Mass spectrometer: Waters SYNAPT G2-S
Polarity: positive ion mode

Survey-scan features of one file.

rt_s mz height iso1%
72 721.5047 4.7e5 46
72 663.4519 4.0e5 41
72 701.4073 1.5e5 43
72 439.2018 4.4e4 -
72 608.3914 1.6e4 -
72 750.5201 1.4e4 -
72 327.0774 1.4e4 -
76 430.2427 3.4e5 -
76 376.2587 5.1e4 -
76 175.1484 1.6e4 -
76 267.2104 1.1e4 -
81 385.2729 1.1e5 -
81 119.0857 9.4e4 -
81 523.3016 2.3e4 -
81 611.3535 2.2e4 -
81 591.3852 1.8e4 -
81 768.5343 1.7e4 -
81 387.1781 1.3e4 -
85 485.3566 5.2e4 -
85 753.4745 4.5e4 -
85 787.4586 2.4e4 -
85 505.3117 1.9e4 -
85 445.2912 1.7e4 -
85 268.1443 1.0e4 -
90 165.0481 5.8e4 -
90 309.2202 1.6e4 -
90 271.0597 1.1e4 -
93 133.0762 5.2e5 -
93 725.5175 7.7e4 -
93 769.5431 4.1e4 -
93 282.2787 2.7e4 -
93 769.4660 2.6e4 -
97 332.3306 1.9e5 21
97 304.2992 1.3e5 20
97 284.3308 2.7e4 -
102 820.5807 2.4e4 -
102 818.5665 1.9e4 -
106 845.5264 2.0e5 -
106 822.5318 7.9e4 -
106 792.5521 6.6e4 45
